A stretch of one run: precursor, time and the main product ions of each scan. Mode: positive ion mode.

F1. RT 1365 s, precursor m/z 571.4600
strong (>30%): 497.414 317.274 173.141 498.414 553.365 261.175
medium (5-30%): 187.099 159.136 479.389 311.304 237.063 515.418 243.251 201.197 161.114 185.031 175.057 516.547 299.266 315.261 171.121 403.240 209.015 199.041 480.427 554.461 233.195 183.161 189.168 489.313 277.191 211.183 429.483 241.198 224.997 461.513

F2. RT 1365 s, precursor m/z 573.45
strong (>30%): 317.341 499.505 498.499 319.345 263.252 318.225 173.179 500.411 261.244
medium (5-30%): 243.156 175.191 159.076 517.471 245.254 161.070 335.335 299.254 211.099 239.223 555.342 262.308 213.224 189.094 301.372 187.235 311.305 313.380 479.847 513.915 235.212 201.155 252.985 333.079 171.119 221.207 512.421

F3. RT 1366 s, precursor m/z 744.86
strong (>30%): 571.416
medium (5-30%): 572.473 725.276 602.444 573.557 726.228 603.530
weak (<5%): 667.235 549.494 415.229 551.526 311.250 335.262 727.320

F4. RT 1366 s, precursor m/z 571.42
strong (>30%): 497.391 515.333 498.482
medium (5-30%): 317.282 315.328 311.157 516.400 313.263 511.392 479.396 312.390 553.307 199.046 243.222 175.192
weak (<5%): 261.137 237.024 241.162 333.140 173.134 314.261 197.072 451.540 381.288 345.399 331.345 476.799 187.023 276.971 259.226 469.166 201.181 297.316 318.333 337.308 238.102

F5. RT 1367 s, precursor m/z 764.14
strong (>30%): 574.403 745.108 746.083 573.476 591.362
medium (5-30%): 744.307 583.378 335.349 584.376 593.501 728.172 572.805 621.349
weak (<5%): 719.310 727.210 623.477 336.300 565.214 663.140 415.156 592.418 337.185 720.409 489.274 575.266

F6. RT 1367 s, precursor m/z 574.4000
strong (>30%): 317.192 318.189 499.566 500.521 313.283
medium (5-30%): 175.088 311.126 239.062 312.315 517.525 237.079 161.193 199.064 261.098 173.222 190.143 159.061 518.479 333.154 263.248 314.354 360.400 176.135 227.085 234.267 245.278 264.109 481.175 249.239 232.163 454.495 300.303 186.975 170.163 237.870 191.174

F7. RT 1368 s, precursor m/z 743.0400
strong (>30%): 600.459 601.473 571.477
medium (5-30%): 602.558 569.365 599.383 570.793 724.917
weak (<5%): 589.742 311.124 313.324 549.443 724.193 552.501 725.612 710.113 696.186 553.552 715.385 682.188 524.067 487.242 711.469 695.437 723.311

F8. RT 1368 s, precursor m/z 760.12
strong (>30%): 571.431 587.448 617.342 619.266 742.450 570.673 741.359
medium (5-30%): 588.518 723.577 743.335 569.738 589.429 503.594 280.988 561.260 681.090 740.641 482.254 618.380 727.811 549.222 504.495 519.545 574.947 551.261 713.399 441.210 564.644 717.448 746.620 627.281 547.357 725.190 683.347 522.908 489.279

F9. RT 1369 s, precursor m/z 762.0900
strong (>30%): 572.419 743.145 571.417 744.121
medium (5-30%): 742.451 589.477 621.359 719.405 562.462
weak (<5%): 725.357 561.366 415.116 619.467 726.338 573.392 717.516

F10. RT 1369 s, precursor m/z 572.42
strong (>30%): 497.452 317.113 498.464 516.520 311.244
medium (5-30%): 261.257 173.130 515.529 318.262 480.363 159.061 299.313 312.242 333.288 244.223 453.422 313.282 275.106 511.614 512.423 315.151 175.203 187.983 553.767 314.144 211.188 225.197 471.533 213.263 329.378 386.211 199.085
weak (<5%): 200.208 186.131 479.734 534.886

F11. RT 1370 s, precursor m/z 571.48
strong (>30%): 497.379 317.280 498.445 261.283
medium (5-30%): 311.308 173.149 479.313 515.503 187.093 237.206 275.215 553.327 159.031 161.070 199.133 175.125 299.341 243.156 262.161 371.297 333.192 318.243 201.143 225.136 185.044 480.270 259.245 556.227 277.128 163.107 552.474 389.339 211.180 385.100 183.046 461.337

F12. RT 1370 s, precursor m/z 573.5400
strong (>30%): 499.386 317.202 263.210 318.334 319.318 261.212 498.279 174.969 173.045 500.464 555.383
medium (5-30%): 161.153 481.445 239.136 313.302 245.160 262.217 311.206 517.464 187.112 299.244 516.526 177.086 159.002 189.232 243.142 556.329 185.081 163.141 457.453 199.111 514.214 235.176 201.117 249.214 246.097

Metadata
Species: Picocystis sp.
Instrument: LTQ XL
Preparation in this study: Total lipid extracts of phytoplankton cultures analysed by LC-MS on an LTQ XL in positive ion mode.
Strain: SENEW1
Extract: total lipid extract
Method: LTQ XL, positive mode
Dataset: Eukaryotic marine phytoplankton cultures total lipid extracts positive mode
Accession: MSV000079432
